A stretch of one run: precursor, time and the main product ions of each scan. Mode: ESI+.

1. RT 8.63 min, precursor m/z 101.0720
mz 94.942 intens 7,
mz 97.013 intens 6,
mz 98.007 intens 11,
mz 101.072 intens 100

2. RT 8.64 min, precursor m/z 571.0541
mz 80.949 intens 15,
mz 133.981 intens 8,
mz 175.132 intens 9,
mz 184.888 intens 21,
mz 186.124 intens 7,
mz 188.887 intens 7,
mz 204.984 intens 9,
mz 208.100 intens 9,
mz 236.979 intens 8,
mz 244.159 intens 10,
mz 301.020 intens 8,
mz 336.940 intens 8,
mz 337.051 intens 7,
mz 401.736 intens 8,
mz 401.998 intens 7,
mz 447.284 intens 8,
mz 528.882 intens 8,
mz 540.197 intens 9,
mz 568.577 intens 16,
mz 569.435 intens 8,
mz 569.471 intens 7,
mz 571.055 intens 100

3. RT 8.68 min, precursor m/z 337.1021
mz 112.120 intens 8,
mz 125.130 intens 10,
mz 135.123 intens 13,
mz 140.034 intens 9,
mz 170.069 intens 7,
mz 185.884 intens 9,
mz 204.893 intens 8,
mz 222.119 intens 6,
mz 254.247 intens 10,
mz 310.890 intens 7,
mz 322.279 intens 10,
mz 334.995 intens 7,
mz 335.264 intens 6,
mz 337.106 intens 100

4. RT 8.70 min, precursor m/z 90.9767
mz 79.000 intens 46,
mz 88.004 intens 100

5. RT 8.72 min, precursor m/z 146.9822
mz 104.045 intens 4,
mz 122.970 intens 3,
mz 123.963 intens 100,
mz 142.018 intens 4,
mz 146.982 intens 19

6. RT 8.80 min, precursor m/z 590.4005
mz 107.970 intens 4,
mz 166.131 intens 4,
mz 184.109 intens 5,
mz 184.892 intens 10,
mz 186.075 intens 6,
mz 190.902 intens 5,
mz 216.923 intens 5,
mz 242.846 intens 4,
mz 246.855 intens 4,
mz 254.931 intens 5,
mz 258.890 intens 4,
mz 264.275 intens 5,
mz 301.153 intens 5,
mz 331.735 intens 5,
mz 352.806 intens 5,
mz 388.855 intens 7,
mz 497.032 intens 5,
mz 587.551 intens 100,
mz 588.370 intens 5,
mz 588.447 intens 5,
mz 588.554 intens 39,
mz 590.403 intens 91

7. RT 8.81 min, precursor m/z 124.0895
mz 83.062 intens 4,
mz 84.061 intens 1,
mz 96.079 intens 1,
mz 101.952 intens 1,
mz 107.049 intens 1,
mz 108.044 intens 1,
mz 115.966 intens 2,
mz 124.086 intens 100

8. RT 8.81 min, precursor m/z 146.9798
mz 121.971 intens 6,
mz 123.937 intens 5,
mz 123.964 intens 100,
mz 124.100 intens 2,
mz 125.972 intens 3,
mz 131.962 intens 4,
mz 133.960 intens 4,
mz 138.968 intens 3,
mz 141.982 intens 4,
mz 146.980 intens 26

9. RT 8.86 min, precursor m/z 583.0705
mz 87.043 intens 41,
mz 150.012 intens 67,
mz 175.128 intens 100,
mz 215.089 intens 43,
mz 233.168 intens 43,
mz 247.834 intens 62,
mz 250.854 intens 42,
mz 262.865 intens 61,
mz 275.054 intens 41,
mz 280.261 intens 57,
mz 284.819 intens 42,
mz 299.146 intens 66,
mz 409.764 intens 41,
mz 420.801 intens 43,
mz 444.718 intens 41,
mz 451.210 intens 39,
mz 491.683 intens 49,
mz 525.351 intens 42,
mz 538.793 intens 38,
mz 539.975 intens 45,
mz 580.321 intens 39,
mz 581.390 intens 39

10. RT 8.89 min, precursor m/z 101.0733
mz 84.043 intens 4,
mz 89.090 intens 7,
mz 101.071 intens 100

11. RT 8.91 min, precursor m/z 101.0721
mz 98.003 intens 5,
mz 101.070 intens 100

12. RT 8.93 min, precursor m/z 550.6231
mz 101.070 intens 2,
mz 171.064 intens 2,
mz 184.884 intens 2,
mz 186.953 intens 2,
mz 216.896 intens 2,
mz 271.316 intens 2,
mz 282.270 intens 2,
mz 288.861 intens 3,
mz 298.346 intens 14,
mz 299.348 intens 3,
mz 326.869 intens 3,
mz 345.243 intens 2,
mz 352.788 intens 2,
mz 402.756 intens 2,
mz 415.023 intens 2,
mz 424.727 intens 2,
mz 446.704 intens 2,
mz 473.034 intens 2,
mz 504.676 intens 3,
mz 509.985 intens 2,
mz 548.351 intens 2,
mz 550.630 intens 100

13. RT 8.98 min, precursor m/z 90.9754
mz 78.998 intens 35,
mz 88.007 intens 100,
mz 89.003 intens 27

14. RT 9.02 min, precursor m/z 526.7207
mz 80.945 intens 7,
mz 99.077 intens 8,
mz 136.081 intens 9,
mz 184.887 intens 24,
mz 188.914 intens 8,
mz 190.871 intens 9,
mz 190.903 intens 100,
mz 191.902 intens 13,
mz 192.907 intens 14,
mz 208.910 intens 16,
mz 209.915 intens 9,
mz 226.948 intens 16,
mz 320.873 intens 14,
mz 327.181 intens 7,
mz 334.774 intens 10,
mz 357.924 intens 8,
mz 388.848 intens 7,
mz 410.748 intens 8,
mz 414.787 intens 7,
mz 431.786 intens 7,
mz 523.594 intens 22,
mz 524.311 intens 9

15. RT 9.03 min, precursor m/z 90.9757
mz 88.002 intens 100

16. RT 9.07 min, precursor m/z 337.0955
mz 83.087 intens 76,
mz 93.070 intens 100,
mz 139.114 intens 53,
mz 167.926 intens 33,
mz 169.030 intens 65,
mz 185.895 intens 60,
mz 191.092 intens 56,
mz 196.868 intens 31,
mz 209.019 intens 33,
mz 214.105 intens 55,
mz 298.049 intens 33,
mz 300.812 intens 35,
mz 335.179 intens 40

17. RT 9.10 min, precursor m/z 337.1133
mz 126.099 intens 100,
mz 151.075 intens 62,
mz 152.004 intens 40,
mz 169.023 intens 93,
mz 184.888 intens 69,
mz 192.961 intens 44,
mz 200.953 intens 40,
mz 208.897 intens 53,
mz 213.191 intens 53,
mz 226.947 intens 47,
mz 255.105 intens 42,
mz 261.144 intens 36,
mz 335.185 intens 42,
mz 335.219 intens 58

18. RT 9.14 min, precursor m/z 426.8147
mz 82.943 intens 7,
mz 90.977 intens 100,
mz 92.986 intens 11,
mz 135.005 intens 8,
mz 158.965 intens 14,
mz 166.094 intens 9,
mz 184.888 intens 10,
mz 190.901 intens 19,
mz 196.185 intens 8,
mz 197.068 intens 8,
mz 222.865 intens 8,
mz 226.948 intens 38,
mz 258.887 intens 8,
mz 260.187 intens 10,
mz 262.855 intens 9,
mz 284.806 intens 18,
mz 310.842 intens 14,
mz 313.839 intens 9,
mz 408.382 intens 10,
mz 409.396 intens 10,
mz 424.443 intens 8,
mz 425.291 intens 13

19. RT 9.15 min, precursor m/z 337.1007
mz 140.070 intens 47,
mz 171.050 intens 47,
mz 175.904 intens 40,
mz 184.888 intens 100,
mz 190.904 intens 67,
mz 219.034 intens 53,
mz 277.110 intens 38,
mz 309.105 intens 49,
mz 335.151 intens 51

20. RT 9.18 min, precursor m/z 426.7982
mz 90.978 intens 100,
mz 91.981 intens 8,
mz 133.974 intens 7,
mz 162.999 intens 9,
mz 190.872 intens 7,
mz 190.895 intens 8,
mz 203.048 intens 6,
mz 209.015 intens 6,
mz 226.953 intens 14,
mz 237.118 intens 7,
mz 242.856 intens 6,
mz 249.180 intens 8,
mz 256.160 intens 8,
mz 284.789 intens 6,
mz 302.140 intens 8,
mz 310.830 intens 12,
mz 315.306 intens 7,
mz 357.146 intens 9,
mz 362.992 intens 6,
mz 394.731 intens 7,
mz 424.485 intens 7,
mz 425.186 intens 7

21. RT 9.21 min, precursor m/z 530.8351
mz 90.974 intens 41,
mz 135.002 intens 8,
mz 158.964 intens 17,
mz 184.877 intens 8,
mz 190.905 intens 34,
mz 191.876 intens 8,
mz 191.901 intens 17,
mz 192.898 intens 15,
mz 209.898 intens 9,
mz 211.942 intens 9,
mz 226.951 intens 100,
mz 243.100 intens 10,
mz 267.132 intens 8,
mz 294.939 intens 8,
mz 320.966 intens 10,
mz 344.126 intens 8,
mz 346.764 intens 9,
mz 362.933 intens 12,
mz 459.364 intens 13,
mz 486.693 intens 10,
mz 495.311 intens 9,
mz 530.836 intens 11

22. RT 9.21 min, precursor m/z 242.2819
mz 133.093 intens 14,
mz 172.976 intens 6,
mz 175.955 intens 7,
mz 182.902 intens 6,
mz 184.890 intens 7,
mz 219.190 intens 5,
mz 226.130 intens 7,
mz 226.178 intens 7,
mz 228.898 intens 9,
mz 242.284 intens 100

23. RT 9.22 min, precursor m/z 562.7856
mz 90.978 intens 42,
mz 100.084 intens 8,
mz 158.966 intens 54,
mz 184.893 intens 19,
mz 185.891 intens 8,
mz 190.903 intens 9,
mz 226.953 intens 100,
mz 282.246 intens 8,
mz 282.281 intens 29,
mz 283.265 intens 11,
mz 284.813 intens 27,
mz 309.317 intens 10,
mz 310.284 intens 11,
mz 310.312 intens 20,
mz 352.791 intens 18,
mz 452.065 intens 9,
mz 559.352 intens 11,
mz 559.386 intens 10,
mz 559.526 intens 24,
mz 559.870 intens 14,
mz 560.382 intens 14,
mz 560.524 intens 26

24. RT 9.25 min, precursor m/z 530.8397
mz 90.977 intens 21,
mz 156.998 intens 4,
mz 158.963 intens 17,
mz 176.978 intens 5,
mz 184.887 intens 5,
mz 190.015 intens 5,
mz 190.900 intens 10,
mz 191.897 intens 6,
mz 216.918 intens 4,
mz 223.952 intens 4,
mz 226.950 intens 100,
mz 237.076 intens 7,
mz 252.874 intens 6,
mz 294.934 intens 5,
mz 295.094 intens 5,
mz 352.799 intens 5,
mz 354.961 intens 4,
mz 362.923 intens 7,
mz 389.851 intens 4,
mz 393.199 intens 4,
mz 475.339 intens 5,
mz 505.776 intens 4

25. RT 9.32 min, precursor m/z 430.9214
mz 80.949 intens 9,
mz 90.978 intens 21,
mz 92.979 intens 9,
mz 96.919 intens 5,
mz 158.968 intens 13,
mz 172.185 intens 5,
mz 184.887 intens 23,
mz 204.992 intens 5,
mz 226.891 intens 8,
mz 226.953 intens 100,
mz 227.916 intens 5,
mz 227.961 intens 6,
mz 254.048 intens 8,
mz 258.956 intens 6,
mz 365.159 intens 6,
mz 389.992 intens 5,
mz 427.292 intens 5,
mz 428.299 intens 14,
mz 428.347 intens 8,
mz 429.251 intens 5,
mz 429.284 intens 13,
mz 429.346 intens 11

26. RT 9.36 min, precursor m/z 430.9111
mz 82.940 intens 7,
mz 90.976 intens 16,
mz 157.990 intens 8,
mz 158.964 intens 37,
mz 184.882 intens 6,
mz 192.884 intens 6,
mz 206.885 intens 7,
mz 226.886 intens 6,
mz 226.909 intens 7,
mz 226.951 intens 100,
mz 227.950 intens 8,
mz 252.884 intens 6,
mz 276.983 intens 9,
mz 283.001 intens 7,
mz 295.151 intens 9,
mz 362.931 intens 12,
mz 372.970 intens 6,
mz 406.084 intens 7,
mz 425.978 intens 8,
mz 428.379 intens 7,
mz 428.908 intens 9,
mz 429.281 intens 25

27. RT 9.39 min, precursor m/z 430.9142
mz 90.975 intens 17,
mz 139.112 intens 5,
mz 158.962 intens 21,
mz 159.969 intens 5,
mz 174.978 intens 4,
mz 182.896 intens 4,
mz 184.894 intens 11,
mz 190.903 intens 5,
mz 192.924 intens 4,
mz 206.896 intens 4,
mz 223.101 intens 10,
mz 225.112 intens 4,
mz 226.917 intens 4,
mz 226.952 intens 100,
mz 227.961 intens 6,
mz 228.947 intens 4,
mz 319.027 intens 5,
mz 364.908 intens 4,
mz 366.141 intens 6,
mz 388.329 intens 4,
mz 429.284 intens 25,
mz 429.366 intens 5

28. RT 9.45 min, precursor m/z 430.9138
mz 82.944 intens 6,
mz 90.976 intens 43,
mz 92.979 intens 6,
mz 135.002 intens 8,
mz 158.974 intens 8,
mz 159.970 intens 7,
mz 184.893 intens 6,
mz 192.903 intens 6,
mz 216.925 intens 7,
mz 226.892 intens 7,
mz 226.949 intens 100,
mz 233.037 intens 4,
mz 252.885 intens 7,
mz 258.100 intens 6,
mz 263.003 intens 5,
mz 312.976 intens 9,
mz 318.946 intens 8,
mz 365.020 intens 7,
mz 393.010 intens 5,
mz 428.230 intens 5,
mz 428.304 intens 11,
mz 429.311 intens 21

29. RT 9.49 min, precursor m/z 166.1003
mz 82.065 intens 6,
mz 84.044 intens 5,
mz 120.078 intens 8,
mz 120.964 intens 4,
mz 121.971 intens 5,
mz 122.073 intens 5,
mz 122.970 intens 4,
mz 124.087 intens 100,
mz 125.081 intens 12,
mz 148.085 intens 10,
mz 149.069 intens 3,
mz 149.090 intens 3,
mz 166.097 intens 95

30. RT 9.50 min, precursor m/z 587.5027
mz 80.949 intens 8,
mz 82.947 intens 15,
mz 91.119 intens 9,
mz 150.998 intens 7,
mz 230.113 intens 8,
mz 230.983 intens 10,
mz 248.867 intens 16,
mz 263.237 intens 11,
mz 294.954 intens 7,
mz 299.127 intens 7,
mz 321.028 intens 11,
mz 331.263 intens 10,
mz 333.274 intens 8,
mz 547.922 intens 8,
mz 572.262 intens 9,
mz 584.075 intens 12,
mz 584.411 intens 14,
mz 584.893 intens 9,
mz 585.077 intens 9,
mz 585.470 intens 14,
mz 585.859 intens 14,
mz 587.495 intens 100

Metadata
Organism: Homo sapiens
Mass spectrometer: impact
Method: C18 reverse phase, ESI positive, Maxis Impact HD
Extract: ethanol-water (9:1)
Material: feces
Time: day 12
Clinical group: healthy
Title: Malawi Legume Study
